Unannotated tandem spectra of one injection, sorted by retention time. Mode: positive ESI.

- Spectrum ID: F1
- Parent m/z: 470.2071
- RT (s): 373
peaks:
470.2091	14
369.1105	29
279.1501	14
260.1633	100
211.0499	34
209.0692	17
200.0711	20
197.0698	19
159.0636	23
111.0425	13

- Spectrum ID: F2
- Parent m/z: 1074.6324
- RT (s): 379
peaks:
661.3133	14
454.2814	14
453.2815	54
452.2787	100
450.4291	11
435.2820	12
434.2718	14
312.2840	10
311.2579	18
198.0504	9

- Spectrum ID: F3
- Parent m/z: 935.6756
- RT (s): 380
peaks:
645.3566	12
536.7980	9
458.1649	8
347.3131	9
336.3040	13
335.3006	25
314.3230	18
313.3213	100
310.1831	11
219.9015	9

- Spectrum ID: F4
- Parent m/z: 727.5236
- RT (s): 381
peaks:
515.2432	13
498.1995	12
314.3209	28
313.3191	100
312.2011	16
296.2941	19
288.2538	10
255.9687	9
215.9690	9
184.0710	17

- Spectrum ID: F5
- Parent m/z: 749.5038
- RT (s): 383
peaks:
605.5482	13
458.3253	17
438.2791	14
438.1992	26
437.1926	100
335.3043	26
333.0831	12
294.1529	18
159.0955	13
135.1184	15

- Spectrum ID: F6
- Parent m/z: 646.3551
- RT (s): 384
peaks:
475.2122	25
353.2287	30
336.3069	23
335.3029	90
325.3214	13
315.1043	14
314.2782	35
313.2755	100
162.0757	94
144.0622	15

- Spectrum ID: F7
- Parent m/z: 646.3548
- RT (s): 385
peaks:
353.2291	19
347.3098	15
336.3113	36
335.3036	80
314.2738	31
313.2727	100
247.0549	19
173.0222	15
162.0781	54
155.0125	17

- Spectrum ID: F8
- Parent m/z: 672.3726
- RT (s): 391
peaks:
475.2768	9
373.3182	30
340.2894	24
339.2874	100
321.2045	9
247.0558	9
163.0777	9
162.0762	84
155.0055	26
144.0658	10

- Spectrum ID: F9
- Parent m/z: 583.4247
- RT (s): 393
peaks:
302.2124	4
300.2166	4
299.2184	30
298.2156	100
297.2040	5
296.1988	11
287.2202	10
286.2160	74
285.2032	8
284.2003	33

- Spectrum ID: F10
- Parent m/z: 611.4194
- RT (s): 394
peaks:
339.3376	6
315.2134	16
314.2108	96
302.2138	7
300.2211	6
299.2200	32
298.2159	100
297.2030	6
296.1974	21
286.2141	6

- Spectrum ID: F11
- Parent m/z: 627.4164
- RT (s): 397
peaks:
484.3409	17
340.3351	19
339.3382	69
322.3123	28
315.2126	14
314.2097	100
296.1965	15
288.1991	16
286.2182	14
172.0721	13

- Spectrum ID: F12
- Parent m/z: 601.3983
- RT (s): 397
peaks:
325.3259	5
322.3061	4
315.2166	20
314.2107	100
302.2120	5
299.2204	5
298.2136	6
288.1955	5
287.2223	5
286.2156	13

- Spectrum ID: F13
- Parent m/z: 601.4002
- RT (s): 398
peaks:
458.3204	10
316.2154	7
315.2129	25
314.2112	100
312.1955	9
310.1803	7
302.2100	7
298.2146	12
288.1927	12
286.2164	7

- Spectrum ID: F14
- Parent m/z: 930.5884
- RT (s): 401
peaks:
477.2772	4
476.2733	17
455.2965	22
454.2921	100
437.2890	7
436.2806	31
393.2421	5
314.2746	10
313.2740	40
282.2770	4

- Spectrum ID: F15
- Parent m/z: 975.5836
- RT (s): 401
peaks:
502.2943	6
501.2916	12
500.2900	33
499.2858	100
498.2537	23
437.1986	4
331.2478	7
327.3318	4
171.1362	5
164.0885	5

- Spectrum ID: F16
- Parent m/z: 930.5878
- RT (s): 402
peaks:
477.2786	9
476.2738	22
455.2954	16
454.2924	100
436.2796	34
433.2264	6
393.2395	13
339.2884	16
314.2786	15
313.2722	40

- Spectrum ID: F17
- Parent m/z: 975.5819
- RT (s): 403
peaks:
524.2678	10
518.3220	8
502.2901	27
501.2957	9
500.2832	32
499.2867	100
498.2532	26
496.3378	25
331.2499	14
327.3370	8

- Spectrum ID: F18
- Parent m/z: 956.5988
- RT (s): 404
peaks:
533.0915	9
481.3102	18
480.3102	48
478.2658	9
477.2867	13
476.2766	22
459.2348	10
340.2917	32
339.2895	100
308.2933	9

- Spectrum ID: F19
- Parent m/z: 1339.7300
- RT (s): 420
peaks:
695.3616	24
691.3509	18
690.3504	100
689.3474	93
687.3884	34
685.3746	24
674.3727	30
673.3743	20
519.2261	14
391.1545	16

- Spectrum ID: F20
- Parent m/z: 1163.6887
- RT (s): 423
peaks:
695.3447	21
675.3723	37
674.3748	52
673.3774	100
669.4256	21
513.3018	46
510.3555	21
359.2728	45
345.2579	24
153.1241	22

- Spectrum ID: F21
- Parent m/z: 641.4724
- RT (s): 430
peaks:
385.2524	7
367.3690	6
346.2274	6
344.2278	28
343.2215	100
340.2258	10
321.2373	12
161.1380	7
131.0845	7
45.9543	8

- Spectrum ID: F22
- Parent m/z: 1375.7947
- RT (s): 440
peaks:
701.4028	20
700.3935	43
699.3844	100
679.4196	14
531.3490	14
527.3107	13
385.2940	28
294.1286	16
179.1386	18
161.1328	13

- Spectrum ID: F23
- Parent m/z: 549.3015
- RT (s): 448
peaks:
508.5378	18
380.1714	10
379.1699	100
319.2314	11
288.2000	20
244.1744	15
234.1173	9
233.1141	14
121.0603	11
77.0376	10

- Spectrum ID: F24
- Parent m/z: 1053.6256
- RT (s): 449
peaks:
757.5332	9
611.3694	9
551.3060	14
550.3036	32
549.3610	11
549.2997	100
545.2874	10
544.3047	13
527.4301	10
379.1739	8

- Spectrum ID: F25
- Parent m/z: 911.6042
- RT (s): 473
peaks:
556.3486	7
555.3427	19
554.3376	42
553.3373	100
407.2673	7
385.2927	6
283.0155	12
264.2787	7
197.1488	7
179.1447	13

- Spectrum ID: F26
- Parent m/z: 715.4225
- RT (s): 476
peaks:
715.4234	100
577.5121	17
575.5230	16
569.3686	19
531.2785	19
424.3120	16
423.3073	34
316.1051	29
315.1048	19
184.0710	17

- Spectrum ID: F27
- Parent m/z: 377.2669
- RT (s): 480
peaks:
377.2666	89
372.2044	58
260.1652	59
182.0800	91
171.1323	58
154.1254	100
135.1188	58
111.0825	69
79.0573	66
77.0360	60

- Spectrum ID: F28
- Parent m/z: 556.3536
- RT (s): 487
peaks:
556.3524	70
410.2956	28
409.2922	100
385.2206	16
357.1874	75
239.1604	26
212.1322	15
211.1296	65
187.0571	17
169.0468	15

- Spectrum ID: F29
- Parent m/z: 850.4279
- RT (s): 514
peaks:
850.4296	100
848.4231	17
847.4094	11
794.5969	12
662.6071	19
661.6181	19
380.3005	15
379.2833	21
204.0862	18
184.0740	37

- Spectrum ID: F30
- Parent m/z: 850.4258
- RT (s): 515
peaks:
850.4266	100
848.4208	24
794.6020	9
751.3135	11
662.6121	15
661.6062	10
490.3033	11
379.2888	11
185.0779	11
184.0728	41

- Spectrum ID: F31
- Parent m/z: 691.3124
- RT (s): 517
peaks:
691.3105	100
413.2307	17
380.2514	15
377.1644	15
336.1597	17
333.2445	27
325.2107	28
256.1822	16
239.1661	14
184.0738	15

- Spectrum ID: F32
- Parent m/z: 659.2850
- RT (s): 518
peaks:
659.2886	100
648.9612	7
639.3153	9
638.3117	9
582.2511	7
411.9426	7
385.0304	7
337.0241	10
119.0912	6
118.0846	7

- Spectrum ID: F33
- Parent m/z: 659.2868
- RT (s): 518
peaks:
659.2880	100
640.3115	4
639.3137	7
638.3057	5
584.2511	3
583.2482	13
582.2454	7
527.1873	4
393.0814	6
158.0742	3

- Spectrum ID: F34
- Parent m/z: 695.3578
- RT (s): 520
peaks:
659.2874	100
637.3038	51
583.2599	16
582.2471	15
581.2377	37
407.3038	12
393.0799	17
310.1922	12
279.0410	13
184.0761	18

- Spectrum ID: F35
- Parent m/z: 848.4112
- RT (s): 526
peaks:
848.4126	82
846.7030	10
846.6039	10
846.4193	20
782.5753	10
761.5848	11
661.6048	30
366.1427	15
184.0728	100
125.0031	10

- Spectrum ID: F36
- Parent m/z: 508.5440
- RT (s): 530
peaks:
508.5447	100
506.3934	5
448.2969	5
294.1971	5
284.2895	5
256.2614	10
253.2029	5
241.1589	5
127.1407	5
88.0764	4

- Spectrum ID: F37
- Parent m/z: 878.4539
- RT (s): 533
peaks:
878.4511	87
876.4382	100
875.4240	24
690.6369	27
689.6376	20
605.5576	26
604.5372	18
603.5300	29
502.0504	17
184.0717	41

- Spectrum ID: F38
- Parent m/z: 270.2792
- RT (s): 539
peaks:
200.0650	12
188.0685	28
186.0551	100
184.0772	27
175.0604	22
174.0581	9
159.0676	17
148.0860	23
146.0636	24
137.0945	11

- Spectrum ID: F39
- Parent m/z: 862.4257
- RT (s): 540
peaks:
862.4358	100
859.4104	18
858.6110	13
697.4731	18
664.1967	13
605.5450	27
603.5370	47
186.0769	23
184.0725	54
155.0103	13

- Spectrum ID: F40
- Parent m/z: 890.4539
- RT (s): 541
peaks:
890.4590	100
888.7151	19
783.5768	16
627.5447	24
586.2858	15
406.2258	16
341.3062	15
283.0154	53
261.1378	16
186.1215	15

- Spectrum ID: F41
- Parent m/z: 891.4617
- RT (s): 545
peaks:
891.4590	96
889.4639	56
888.4591	44
793.3468	29
782.5692	34
631.5581	30
629.5456	46
283.0154	43
184.0713	100
135.1301	29

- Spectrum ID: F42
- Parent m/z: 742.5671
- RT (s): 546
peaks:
683.4938	25
605.5491	78
604.5366	30
603.5355	100
559.5135	12
537.5220	17
184.0729	89
164.0117	11
146.9796	16
135.0769	11

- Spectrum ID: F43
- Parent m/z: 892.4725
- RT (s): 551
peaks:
892.4698	100
890.5803	23
890.4827	23
890.4739	27
889.4466	19
888.4416	20
877.4386	24
779.3422	18
286.1825	19
86.0991	19

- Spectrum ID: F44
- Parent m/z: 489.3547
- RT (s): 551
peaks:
377.1991	8
302.2176	15
301.2127	100
301.1320	7
212.1364	7
211.1277	23
164.1524	8
151.0804	8
105.0780	7
95.0873	9

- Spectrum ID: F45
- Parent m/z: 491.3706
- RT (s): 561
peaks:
489.3439	16
303.2333	33
211.1315	100
200.7666	12
188.0654	12
161.1281	11
157.9619	14
126.0361	13
122.0686	15
97.1062	12

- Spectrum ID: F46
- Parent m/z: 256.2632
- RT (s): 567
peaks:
212.1086	7
188.0665	8
186.0548	100
181.8745	7
175.0631	30
147.0659	17
146.0599	18
133.0523	13
130.0655	9
120.0498	7

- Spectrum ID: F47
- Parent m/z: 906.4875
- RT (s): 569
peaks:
906.4871	100
904.4699	58
903.4712	41
902.4567	46
756.5532	20
631.5635	20
627.5334	21
328.3156	17
305.9864	24
215.1345	26

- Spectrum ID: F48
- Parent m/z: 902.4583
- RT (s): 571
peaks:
902.4586	100
756.5495	48
734.5714	21
382.3092	20
260.1664	24
215.1380	26
184.0709	32
158.9480	20
146.9819	19
86.0973	22

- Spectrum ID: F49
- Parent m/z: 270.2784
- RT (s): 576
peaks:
216.1015	9
202.0880	8
188.0725	9
186.0550	100
184.0736	13
175.0626	29
172.0782	10
147.0638	13
146.0582	21
130.0636	8

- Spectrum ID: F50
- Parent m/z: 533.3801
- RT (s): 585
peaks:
533.3786	48
531.5267	34
530.5211	18
496.3054	30
495.2981	100
284.2937	38
274.1774	44
260.1623	45
147.0830	20
109.1073	23

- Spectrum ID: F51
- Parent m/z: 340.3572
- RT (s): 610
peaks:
340.3557	100
230.1168	15
189.0776	18
188.0695	34
186.0549	13
175.0621	97
174.0571	40
146.0591	20
122.0927	12
88.0733	20

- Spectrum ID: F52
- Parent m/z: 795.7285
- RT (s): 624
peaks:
735.4575	15
606.5496	18
291.1766	16
289.1958	21
288.1964	100
286.1776	43
261.1625	30
260.1634	93
258.1495	16
164.0086	20

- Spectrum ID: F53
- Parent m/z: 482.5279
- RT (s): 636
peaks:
482.5265	100
464.5251	30
317.1375	12
282.3138	17
255.2863	19
254.2830	25
242.2775	13
194.0215	13
141.0961	12
123.0388	14

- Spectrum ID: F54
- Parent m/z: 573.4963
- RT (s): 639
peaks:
573.4949	100
571.1498	7
570.6057	10
570.4802	7
511.4197	7
457.3568	7
451.2218	7
346.3902	7
286.1851	12
131.0481	8

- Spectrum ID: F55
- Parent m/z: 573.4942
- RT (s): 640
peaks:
573.4952	100
553.1683	6
533.4280	6
532.9809	6
519.2614	5
442.9949	5
420.3475	7
371.2261	5
321.2570	6
117.0883	5

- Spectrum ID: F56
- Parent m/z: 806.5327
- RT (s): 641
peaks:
751.5054	22
739.5435	29
738.5409	100
627.5208	23
626.5297	28
625.5240	23
288.1999	41
261.1752	22
184.0747	66
146.9781	26

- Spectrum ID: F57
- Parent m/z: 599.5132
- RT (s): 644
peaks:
599.5134	100
557.5156	3
475.3962	3
342.2522	4
321.2444	4
301.2148	5
290.1615	3
260.1689	4
204.0363	3
137.1041	4

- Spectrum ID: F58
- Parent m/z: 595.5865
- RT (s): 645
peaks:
326.1621	61
323.1570	59
314.2076	72
309.3173	73
286.1729	100
260.1788	62
230.1143	59
190.0995	58
174.1441	61
162.0553	94

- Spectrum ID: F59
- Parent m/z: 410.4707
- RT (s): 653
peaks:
410.4701	100
317.8320	7
220.8692	8
186.2186	10
184.0705	8
174.0490	7
158.9676	7
124.1062	7
124.0863	7
80.9508	8

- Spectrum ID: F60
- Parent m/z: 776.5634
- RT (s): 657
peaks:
776.5678	100
661.6163	10
660.6451	7
309.3175	7
264.2627	7
258.1429	14
214.8839	7
185.0813	8
184.0744	21
139.1503	8

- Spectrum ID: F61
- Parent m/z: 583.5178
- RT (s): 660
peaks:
583.5183	100
581.5031	17
581.4407	13
344.1331	10
305.2714	10
282.2762	25
194.0245	11
184.8904	15
168.0411	11
101.0714	13

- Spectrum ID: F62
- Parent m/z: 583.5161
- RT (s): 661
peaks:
583.5186	100
581.5093	8
387.2374	8
322.2900	6
300.3565	6
282.3097	7
238.1619	7
223.9498	7
188.8978	7
165.0834	7

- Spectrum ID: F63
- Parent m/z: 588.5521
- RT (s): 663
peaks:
588.5481	100
585.6165	33
585.5259	48
495.3248	24
466.1051	32
276.1927	24
257.1567	26
211.0951	24
131.0687	24
86.0916	25

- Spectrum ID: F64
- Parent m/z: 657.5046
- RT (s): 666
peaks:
657.5033	100
655.4873	59
615.4392	10
335.2708	10
325.3109	11
319.2176	13
190.0207	9
164.0123	14
131.0868	10
124.0797	17

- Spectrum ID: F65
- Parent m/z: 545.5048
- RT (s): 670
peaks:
545.5024	100
508.5587	6
485.3748	6
298.0610	6
289.0460	6
288.1958	9
286.1809	7
267.7689	6
260.1646	6
222.9139	6

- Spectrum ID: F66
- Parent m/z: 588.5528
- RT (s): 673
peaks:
588.5536	100
585.5171	28
544.8480	26
415.2545	22
353.3506	24
323.3082	35
308.2968	27
212.0324	23
206.9028	22
161.0300	23

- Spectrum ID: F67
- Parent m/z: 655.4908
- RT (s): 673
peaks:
655.4896	100
653.4767	6
390.9940	7
340.2861	7
339.2971	7
319.2212	12
265.2598	6
261.2188	8
260.1633	6
176.0693	6

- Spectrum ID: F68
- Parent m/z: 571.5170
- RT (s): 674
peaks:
571.5197	100
569.5898	10
568.5722	14
507.6063	10
459.7453	10
415.0431	10
360.7431	10
286.1827	11
260.1556	10
219.0594	10

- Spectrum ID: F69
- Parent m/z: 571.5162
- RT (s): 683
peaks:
571.5186	100
569.5830	13
568.5822	18
437.2326	10
319.2229	10
311.3075	12
300.1942	10
288.1942	12
285.2815	11
197.0265	11

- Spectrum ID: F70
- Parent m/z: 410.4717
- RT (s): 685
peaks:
410.4743	100
345.1188	13
343.2159	11
314.2103	10
274.1744	12
178.0079	12
162.0984	14
148.9840	14
132.1016	10
124.0842	14

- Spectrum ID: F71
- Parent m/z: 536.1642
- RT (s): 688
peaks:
503.1072	37
417.0290	33
415.0393	100
300.3040	28
299.0595	100
282.2793	27
281.0524	45
262.2559	29
167.0522	40
149.0431	27

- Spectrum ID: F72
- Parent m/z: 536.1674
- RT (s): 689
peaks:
534.5665	46
504.1045	39
503.1093	40
415.0384	62
301.0558	46
300.0620	51
299.0615	100
282.2778	61
281.0510	57
147.0657	50

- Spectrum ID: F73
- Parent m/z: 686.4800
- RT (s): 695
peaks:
686.4780	100
684.4656	16
400.3344	16
399.3229	45
289.1689	15
288.1555	29
247.8195	15
233.0232	21
191.0564	15
120.9639	15

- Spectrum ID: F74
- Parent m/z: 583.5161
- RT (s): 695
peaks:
583.5170	100
313.3140	15
296.2916	26
282.3174	15
282.2794	23
230.0016	15
228.0102	17
190.0246	17
176.0728	17
133.0833	15

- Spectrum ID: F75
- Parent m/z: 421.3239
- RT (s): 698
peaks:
421.3220	100
211.0873	21
207.0911	23
196.0983	25
183.0582	26
176.0674	18
169.0770	45
124.0848	17
123.0815	19
87.9762	19

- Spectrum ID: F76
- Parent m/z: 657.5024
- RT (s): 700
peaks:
657.5033	100
655.4808	8
601.5115	10
421.4113	9
411.6947	8
337.2707	9
314.2230	8
311.2560	8
257.2735	8
80.9469	8

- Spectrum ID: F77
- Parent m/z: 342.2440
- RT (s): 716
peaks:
342.2436	100
340.2295	32
189.0770	28
188.0701	33
176.0672	27
175.0628	41
174.0572	30
147.0689	14
146.0607	21
144.0830	15

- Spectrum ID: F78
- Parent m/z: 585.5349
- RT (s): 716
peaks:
585.5334	100
583.6093	13
583.4988	9
492.5475	12
448.2643	10
357.0010	10
308.2951	11
302.3175	10
172.0051	10
103.0137	12

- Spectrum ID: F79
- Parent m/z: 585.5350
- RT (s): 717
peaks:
585.5329	100
582.6178	5
566.9925	5
519.2685	5
461.4824	5
303.9540	5
277.1818	5
268.3018	6
158.9681	5
101.0717	5

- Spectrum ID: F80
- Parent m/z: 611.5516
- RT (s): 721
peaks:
611.5486	100
609.3454	12
590.5153	14
564.5684	11
563.5498	12
311.3072	20
285.3059	11
220.9675	14
188.1067	11
124.0845	13

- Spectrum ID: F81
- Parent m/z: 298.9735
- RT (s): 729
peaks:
284.1678	44
262.1288	35
186.1111	36
186.0574	80
185.1388	39
175.0629	100
174.0530	47
172.0744	61
159.0662	38
126.9912	39

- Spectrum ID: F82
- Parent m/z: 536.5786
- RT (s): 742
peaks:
536.5790	100
520.5847	12
340.3546	18
299.3073	17
284.3268	15
284.2936	19
282.3116	21
282.2790	30
162.0510	12
73.9054	12

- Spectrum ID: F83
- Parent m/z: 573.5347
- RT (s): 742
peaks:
573.5341	100
571.5184	8
339.3378	14
315.2122	9
296.2924	8
216.9236	9
206.1147	8
147.0098	10
101.0676	7
90.9753	11

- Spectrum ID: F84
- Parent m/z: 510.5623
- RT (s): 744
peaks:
510.5607	100
508.5432	41
492.5459	28
427.8701	17
286.3075	22
282.3238	27
282.2809	19
255.2832	23
254.2861	32
254.2458	19

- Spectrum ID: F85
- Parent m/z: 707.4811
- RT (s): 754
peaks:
705.4834	15
641.4952	19
640.4953	60
639.4935	100
368.3630	12
286.1799	36
260.1647	13
160.0041	12
97.0981	12
90.9735	12

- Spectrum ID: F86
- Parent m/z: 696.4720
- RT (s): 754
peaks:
694.6284	24
640.4847	11
639.4902	14
562.5032	13
561.5023	60
560.5004	100
226.9517	10
179.2296	8
177.1121	9
164.0068	9

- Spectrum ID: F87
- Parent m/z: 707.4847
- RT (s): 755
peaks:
705.7620	10
705.5230	12
651.5634	12
641.4960	21
640.5005	46
639.4960	100
615.6996	10
560.5033	10
417.2582	12
326.2090	10

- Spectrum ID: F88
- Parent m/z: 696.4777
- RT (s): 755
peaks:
694.6292	21
694.4339	8
639.4924	9
562.5066	13
561.5063	41
560.5768	9
560.5012	100
257.9997	8
247.2453	7
226.9470	9

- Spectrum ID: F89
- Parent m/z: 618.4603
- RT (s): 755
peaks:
616.5850	17
561.5048	35
560.5000	100
549.4468	14
346.9688	14
331.3199	17
299.2146	15
235.2083	13
133.0863	14
80.9482	23

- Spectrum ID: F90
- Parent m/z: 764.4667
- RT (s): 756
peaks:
640.4965	18
639.4897	28
548.3662	15
232.1330	22
226.9516	57
184.0734	100
164.0067	33
158.9642	35
103.0357	16
90.9757	16

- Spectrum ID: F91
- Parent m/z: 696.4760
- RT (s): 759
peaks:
694.6345	31
639.4956	20
562.5396	26
561.5020	63
560.4960	100
440.8011	16
304.1915	28
286.1780	22
261.2331	14
197.0763	15

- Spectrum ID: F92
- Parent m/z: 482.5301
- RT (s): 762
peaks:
482.5305	100
465.5221	22
464.5258	20
258.2766	23
257.2622	24
254.2823	37
226.9527	15
226.2494	16
210.2355	15
202.0984	14

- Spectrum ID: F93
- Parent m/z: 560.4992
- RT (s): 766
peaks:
560.5047	100
557.5690	12
544.5053	13
299.9726	15
295.8964	12
290.9353	13
260.1568	12
196.0114	13
166.0929	13
96.9177	12

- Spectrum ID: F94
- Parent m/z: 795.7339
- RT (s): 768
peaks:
724.4618	5
293.9865	4
274.1787	5
261.1672	23
260.2232	5
260.1640	100
258.1474	16
240.0834	4
226.9557	5
129.0648	5

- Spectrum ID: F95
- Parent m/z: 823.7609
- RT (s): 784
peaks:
756.5539	9
685.4379	10
290.1716	10
289.1972	30
288.1938	100
287.1810	27
286.1797	35
284.1757	9
162.1006	13
146.9766	13

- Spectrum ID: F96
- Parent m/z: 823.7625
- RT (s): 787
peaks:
756.5370	23
698.4805	10
290.1753	11
289.1976	14
288.2378	11
288.1958	100
287.1864	14
286.1799	68
165.1119	15
164.0992	11

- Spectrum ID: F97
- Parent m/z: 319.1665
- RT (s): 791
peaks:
319.1665	100
278.1436	31
277.1285	22
262.1035	14
261.1127	27
217.0956	14
213.1132	51
190.1238	14
134.0187	13
132.0720	15

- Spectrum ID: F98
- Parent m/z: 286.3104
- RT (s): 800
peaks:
188.0704	30
187.0560	38
186.0548	37
176.0693	18
175.0629	100
174.0492	16
147.0672	22
146.0567	25
128.0480	16
116.0756	16

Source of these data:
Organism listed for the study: Homo sapiens
MS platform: maXis
Preparation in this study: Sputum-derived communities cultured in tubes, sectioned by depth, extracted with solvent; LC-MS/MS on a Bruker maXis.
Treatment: untreated
Material: sputum culture section
Project: 3D WinCF Tubes
Keywords: cystic fibrosis
